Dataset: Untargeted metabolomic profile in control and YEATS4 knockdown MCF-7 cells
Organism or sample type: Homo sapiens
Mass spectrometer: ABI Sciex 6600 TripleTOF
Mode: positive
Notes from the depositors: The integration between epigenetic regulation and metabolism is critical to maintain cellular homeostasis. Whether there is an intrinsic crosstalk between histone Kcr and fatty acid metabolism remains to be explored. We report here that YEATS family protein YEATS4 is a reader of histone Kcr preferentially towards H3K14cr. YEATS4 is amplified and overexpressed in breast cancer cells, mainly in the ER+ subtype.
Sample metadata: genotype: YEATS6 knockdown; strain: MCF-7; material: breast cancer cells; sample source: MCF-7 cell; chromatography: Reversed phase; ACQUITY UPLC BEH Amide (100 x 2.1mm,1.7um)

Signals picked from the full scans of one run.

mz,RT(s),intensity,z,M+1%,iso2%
288.110,279,2.1e3,-,-,-
327.119,279,2.0e3,-,-,-
381.121,279,1.8e3,-,-,-
117.060,279,1.7e3,-,-,-
339.178,279,1.5e3,-,-,-
113.003,280,1.5e4,-,-,-
216.062,280,1.5e4,-,-,-
187.043,280,1.0e4,-,-,-
406.072,280,6.1e3,-,-,-
197.066,280,5.5e3,-,-,-
342.076,280,5.2e3,-,-,-
466.168,280,4.5e3,-,-,-
530.165,280,4.1e3,-,-,-
293.022,280,3.6e3,-,-,-
226.053,280,2.1e3,-,-,-
359.138,280,1.9e3,-,-,-
399.160,280,1.5e3,-,-,-
504.116,280,1.4e3,-,-,-
84.047,280,1.1e4,-,-,-
297.050,280,1.1e4,1,18,-
414.135,280,9.5e3,-,-,-
452.084,280,9.4e3,-,-,-
516.080,280,9.4e3,-,-,-
299.103,280,5.8e3,-,-,-
168.002,280,5.1e3,-,-,-
212.048,280,4.1e3,-,-,-
628.299,280,3.0e3,-,-,-
366.176,280,2.7e3,-,-,-
440.118,280,1.9e3,-,-,-
363.102,280,1.8e3,-,-,-
814.407,280,1.5e3,1,48,-
303.098,281,1.2e4,-,-,-
202.079,281,6.5e3,-,-,-
201.094,281,4.3e3,-,-,-
423.238,281,4.1e3,1,26,-
555.278,281,2.6e3,1,27,-
439.215,281,2.3e3,-,-,-
645.313,281,2.2e3,1,44,-
383.205,281,2.1e3,-,-,-
534.092,281,1.9e3,-,-,-
311.033,281,1.8e3,-,-,-
246.039,281,1.6e3,-,-,-
367.096,282,6.3e3,-,-,-
539.301,282,6.2e3,1,29,-
276.191,282,6.1e3,-,-,-
106.052,282,3.4e3,-,-,-
517.319,282,2.8e3,1,26,-
180.109,283,5.1e3,-,-,-
287.139,283,4.1e3,-,-,-
238.045,283,4.0e3,-,-,-
277.099,283,1.5e3,-,-,-
166.092,283,1.4e4,1,13,-
245.159,283,6.0e3,-,-,-
351.138,283,2.0e3,-,-,-
211.083,283,1.8e3,-,-,-
357.228,283,1.8e3,-,-,-
256.974,285,8.0e3,-,-,-
230.078,285,6.7e3,-,-,-
314.034,285,2.8e3,-,-,-
83.000,285,2.5e3,-,-,-
214.961,285,2.3e3,-,-,-
371.094,285,1.6e3,-,-,-
321.125,285,1.5e3,-,-,-
226.113,285,5.8e3,-,-,-
248.035,285,2.8e3,-,-,-
252.060,285,2.4e3,-,-,-
208.177,285,2.3e3,-,-,-
495.236,285,1.8e3,-,-,-
60.082,285,1.4e3,-,-,-
144.106,286,1.4e4,-,-,-
203.508,286,9.7e3,-,-,-
444.289,286,5.5e3,1,31,-
167.037,286,3.8e3,-,-,-
610.214,286,1.9e3,-,-,-
359.103,286,1.8e3,-,-,-
141.072,287,6.7e3,-,-,-
303.180,287,3.2e3,-,-,-
125.030,287,2.6e3,-,-,-
180.985,287,2.2e3,-,-,-
170.069,287,1.2e4,-,-,-
423.098,287,1.9e3,-,-,-
369.093,287,1.6e3,-,-,-
611.213,287,1.5e3,-,-,-
430.180,287,1.5e3,-,-,-
261.064,287,1.5e3,-,-,-
141.069,288,1.1e4,-,-,-
247.089,288,2.4e3,-,-,-
474.273,288,1.7e3,-,-,-
250.996,288,1.7e3,-,-,-
243.178,289,9.2e3,1,21,-
347.206,289,5.6e3,1,21,-
130.090,289,4.1e3,-,-,-
152.075,289,3.8e3,-,-,-
231.106,289,3.7e3,-,-,-
84.083,289,2.5e3,-,-,-
268.113,289,2.0e3,-,-,-
167.094,289,1.4e3,-,-,-
131.086,289,1.1e4,-,-,-
373.224,289,9.6e3,1,20,-
122.075,289,3.1e3,-,-,-
303.082,289,2.9e3,-,-,-
354.253,289,2.2e3,-,-,-
285.123,290,2.0e3,-,-,-
271.108,291,6.9e3,-,-,-
450.171,291,4.0e3,1,24,-
335.105,291,3.6e3,1,24,-
634.393,291,2.7e3,1,37,-
253.112,291,2.6e3,-,-,-
386.176,291,2.5e3,-,-,-
154.022,291,2.4e3,-,-,-
368.181,291,1.5e4,1,29,-
68.052,291,1.3e4,-,-,-
406.142,291,9.5e3,1,18,-
499.227,291,4.4e3,1,25,-
537.181,291,4.3e3,-,-,-
198.068,291,4.0e3,1,19,-
329.115,291,3.7e3,1,22,-
192.582,291,3.6e3,-,-,-
138.057,291,3.2e3,-,-,-
269.593,291,3.0e3,-,-,-
559.160,291,2.8e3,-,-,-
390.164,291,2.6e3,1,38,-
287.101,291,2.5e3,-,-,-
428.126,291,2.0e3,1,24,-
318.637,291,2.0e3,-,-,-
521.197,291,1.9e3,-,-,-
195.051,291,1.9e3,-,-,-
69.859,291,1.7e3,-,-,-
98.062,291,1.5e3,-,-,-
313.137,291,1.5e3,1,33,-
418.148,291,1.5e3,-,-,-
636.264,291,1.4e3,-,-,-
543.179,291,1.4e3,-,-,-
262.211,292,3.9e3,1,20,-
326.625,292,3.6e3,2,44,-
115.725,292,3.2e3,-,-,-
401.267,292,2.4e3,-,-,-
236.029,292,2.1e3,-,-,-
81.047,292,1.5e3,-,-,-
83.012,292,2.7e3,-,-,-
211.077,293,1.1e4,1,10,-
304.162,293,6.3e3,-,-,-
342.109,293,2.7e3,-,-,-
130.054,294,1.4e4,-,-,-
174.129,294,1.0e4,-,-,-
172.066,294,7.8e3,-,-,-
84.046,294,3.1e3,-,-,-
279.104,294,3.0e3,-,-,-
255.154,294,2.1e3,-,-,-
171.082,294,1.7e3,-,-,-
310.188,294,1.4e4,-,-,-
157.102,294,1.2e4,-,-,-
123.048,294,5.9e3,-,-,-
215.146,294,3.3e3,-,-,-
343.211,294,1.7e3,-,-,-
217.115,294,1.6e3,-,-,-
300.132,295,1.1e4,1,13,-
102.094,295,5.9e3,-,-,-
175.125,295,3.9e3,-,-,-
366.065,295,3.6e3,-,-,-
302.183,295,3.1e3,1,24,-
110.074,295,2.6e3,-,-,-
106.089,295,1.5e3,-,-,-
198.094,296,1.2e4,1,10,-
338.090,296,5.1e3,-,-,-
156.081,296,1.9e3,-,-,-
208.177,296,1.7e3,-,-,-
213.131,296,4.5e3,-,-,-
348.184,296,2.0e3,-,-,-
250.995,296,1.6e3,-,-,-
184.079,297,2.9e3,-,-,-
333.191,297,2.0e3,-,-,-
152.075,298,1.7e3,-,-,-
371.147,298,1.7e3,-,-,-
227.147,299,2.4e3,-,-,-
713.234,299,1.5e3,-,-,-
160.906,299,4.6e3,-,-,-
298.825,299,1.7e3,-,-,-
456.204,299,1.5e3,-,-,-
784.277,300,1.6e3,-,-,-
494.162,300,1.5e3,-,-,-
638.726,301,1.6e3,-,-,-
376.803,302,1.1e4,-,-,-
476.763,302,6.0e3,-,-,-
416.760,302,4.2e3,-,-,-
776.653,302,3.7e3,1,33,-
814.616,302,3.1e3,-,-,-
615.682,302,1.5e3,-,-,-
316.798,302,1.1e4,-,-,-
574.747,302,6.9e3,1,12,-
258.002,302,5.0e3,-,-,-
674.709,302,4.7e3,1,19,-
286.116,302,4.7e3,-,-,-
294.941,302,4.6e3,-,-,-
812.636,302,4.1e3,-,-,-
378.801,302,3.9e3,-,-,-
808.669,302,3.5e3,1,38,-
478.762,302,2.7e3,-,-,-
628.824,302,2.0e3,-,-,-
874.642,302,1.8e3,-,-,-
515.722,302,1.8e3,-,-,-
664.670,302,1.6e3,-,-,-
412.781,303,1.5e4,1,5,-
194.004,303,1.4e4,-,-,-
274.862,303,1.4e4,-,-,-
414.760,303,9.5e3,-,-,-
180.877,303,7.1e3,-,-,-
474.784,303,7.0e3,1,10,-
194.911,303,6.2e3,-,-,-
672.727,303,5.6e3,-,-,-
179.988,303,5.2e3,-,-,-
512.742,303,4.7e3,-,-,-
291.987,303,4.1e3,-,-,-
772.698,303,3.8e3,1,32,-
225.978,303,3.7e3,-,-,-
389.967,303,3.7e3,-,-,-
774.677,303,3.3e3,1,28,-
387.950,303,3.1e3,-,-,-
864.362,303,3.0e3,-,-,-
630.809,303,2.7e3,-,-,-
648.680,303,2.6e3,-,-,-
908.633,303,2.5e3,1,47,-
970.643,303,2.3e3,-,-,-
432.858,303,2.3e3,-,-,-
968.658,303,2.1e3,-,-,-
196.003,303,2.1e3,-,-,-
650.663,303,2.1e3,-,-,-
295.959,303,1.9e3,-,-,-
680.680,303,1.9e3,-,-,-
748.644,303,1.9e3,-,-,-
711.686,303,1.8e3,-,-,-
966.674,303,1.8e3,-,-,-
218.951,303,1.8e3,-,-,-
964.697,303,1.7e3,-,-,-
870.677,303,1.7e3,1,36,-
663.680,303,1.7e3,-,-,-
208.020,303,1.7e3,-,-,-
972.625,303,1.7e3,-,-,-
1006.618,303,1.7e3,-,-,-
580.720,303,1.6e3,-,-,-
388.877,303,1.6e3,-,-,-
693.700,303,1.6e3,-,-,-
792.669,303,1.5e3,-,-,-
634.768,303,1.5e3,-,-,-
592.743,303,1.5e3,-,-,-
744.665,303,1.5e3,-,-,-
347.955,303,1.5e3,-,-,-
316.932,303,1.4e3,-,-,-
1070.600,303,1.4e3,-,-,-
713.663,303,1.4e3,-,-,-
568.805,304,1.5e4,1,12,-
472.807,304,1.3e4,1,7,-
292.893,304,1.2e4,-,-,-
570.788,304,1.1e4,1,12,-
428.812,304,1.0e4,-,-,-
572.767,304,8.9e3,1,14,-
528.869,304,8.0e3,1,17,-
510.762,304,7.3e3,1,11,-
392.922,304,6.9e3,1,12,26
608.742,304,6.0e3,1,20,-
668.771,304,5.9e3,-,-,-
666.788,304,5.9e3,-,-,-
670.753,304,5.7e3,1,21,-
526.793,304,5.6e3,-,-,-
486.857,304,5.5e3,-,-,-
96.930,304,4.9e3,-,-,-
770.717,304,4.7e3,1,24,-
810.656,304,4.6e3,-,-,-
710.695,304,4.6e3,-,-,-
612.706,304,4.3e3,1,55,-
768.732,304,4.2e3,-,-,-
708.705,304,4.0e3,1,26,-
626.849,304,3.9e3,-,-,-
289.970,304,3.8e3,-,-,-
584.838,304,3.7e3,-,-,-
806.688,304,3.5e3,-,-,-
706.724,304,3.5e3,-,-,-
766.749,304,3.4e3,-,-,-
712.674,304,3.4e3,-,-,-
624.775,304,3.0e3,-,-,-
566.729,304,2.6e3,-,-,-
910.613,304,2.5e3,1,44,96
630.818,304,2.3e3,-,-,-
906.654,304,2.1e3,1,40,-
488.854,304,2.1e3,-,-,-
238.922,304,1.9e3,-,-,-
1066.640,304,1.8e3,-,-,-
1068.621,304,1.8e3,-,-,-
764.770,304,1.8e3,-,-,-
278.963,304,1.8e3,-,-,-
336.903,304,1.7e3,-,-,-
868.704,304,1.7e3,-,-,-
632.791,304,1.7e3,-,-,-
904.669,304,1.7e3,-,-,-
611.722,304,1.6e3,-,-,-
866.708,304,1.6e3,-,-,-
660.711,304,1.5e3,-,-,-
811.650,304,1.5e3,-,-,-
864.732,304,1.5e3,-,-,-
1010.582,304,1.4e3,-,-,-
791.285,304,1.1e4,-,-,-
430.811,304,4.6e3,-,-,-
731.262,304,4.5e3,-,-,-
793.279,304,3.0e3,-,-,-
468.749,304,2.4e3,-,-,-
750.633,304,1.9e3,-,-,-
846.624,304,1.8e3,-,-,-
533.701,304,1.7e3,-,-,-
872.660,304,1.5e3,-,-,-
276.842,305,8.8e3,-,-,-
514.722,305,6.9e3,-,-,-
416.757,305,5.1e3,-,-,-
370.768,305,4.9e3,-,-,-
452.717,305,4.4e3,-,-,-
614.684,305,4.1e3,-,-,-
516.719,305,3.6e3,-,-,-
350.910,305,3.5e3,-,-,-
278.840,305,3.0e3,-,-,-
714.652,305,2.9e3,-,-,-
550.698,305,2.9e3,-,-,-
645.685,305,2.4e3,-,-,-
616.680,305,2.2e3,-,-,-
552.693,305,2.2e3,-,-,-
816.604,305,2.0e3,-,-,-
696.669,305,2.0e3,-,-,-
454.716,305,1.9e3,-,-,-
914.584,305,1.8e3,-,-,-
745.650,305,1.8e3,-,-,-
596.705,305,1.7e3,-,-,-
318.797,305,1.6e3,-,-,-
595.706,305,1.6e3,-,-,-
652.654,305,1.6e3,-,-,-
156.047,305,1.5e3,-,-,-
665.670,305,1.5e3,-,-,-
576.725,306,9.6e3,1,13,54
676.689,306,5.2e3,1,30,69
84.913,306,3.6e3,-,-,-
778.648,306,2.3e3,-,-,-
646.684,306,2.0e3,-,-,-
765.629,306,1.4e3,-,-,-
1059.383,307,2.9e3,1,50,31
86.910,307,1.5e3,-,-,-
252.928,307,1.4e3,-,-,-
218.147,308,7.4e3,1,14,-
192.109,308,1.7e3,-,-,-
713.269,309,8.7e3,2,66,-
168.082,309,6.2e3,-,-,-
102.094,309,4.7e3,-,-,-
798.325,309,3.7e3,2,79,-
228.106,309,2.8e3,-,-,-
95.063,309,2.4e3,-,-,-
694.291,309,2.0e3,2,65,-
779.347,309,1.6e3,2,69,-
732.747,309,1.6e3,2,87,-
204.131,310,5.9e3,-,-,-
555.095,310,2.3e3,1,28,-
554.292,310,1.7e3,-,-,-
285.130,310,1.5e3,-,-,-
258.119,311,2.8e3,-,-,-
296.076,311,2.2e3,-,-,-
166.092,311,2.1e3,-,-,-
577.685,311,2.1e3,2,53,-
267.120,311,1.9e3,-,-,-
217.126,312,1.0e4,-,-,-
248.158,312,2.0e3,-,-,-
840.484,312,1.7e3,1,46,-
531.299,313,3.3e3,1,23,-
569.257,313,2.2e3,1,25,-
607.214,313,2.0e3,-,-,-
146.086,313,1.5e3,-,-,-
144.107,314,7.0e3,-,-,-
841.301,314,3.0e3,1,39,22
449.235,314,2.6e3,1,25,-
71.954,314,2.2e3,-,-,-
320.177,314,2.0e3,-,-,-
288.214,315,2.2e3,1,14,-
182.087,316,5.7e3,1,11,-
165.060,316,4.3e3,-,-,-
133.036,316,2.7e3,-,-,-
207.105,316,2.2e3,-,-,-
118.090,317,1.4e4,-,-,-
150.063,318,3.8e3,1,9,-
455.219,318,2.8e3,-,-,-
152.075,318,2.6e3,-,-,-
577.684,318,1.9e3,2,43,-
710.831,318,1.8e3,2,59,-
130.090,318,1.7e3,-,-,-
169.139,318,1.5e3,-,-,-
748.787,319,9.4e3,2,69,-
729.810,319,9.0e3,2,75,-
456.337,319,4.4e3,1,27,-
279.104,319,2.5e3,1,26,-
740.800,319,2.0e3,2,77,-
691.849,319,1.9e3,2,66,-
84.083,319,1.4e3,-,-,-
721.821,319,1.4e3,2,67,-
98.978,319,1.2e4,-,-,-
148.047,319,6.2e3,-,-,-
826.837,319,6.1e3,2,73,-
140.006,319,3.5e3,-,-,-
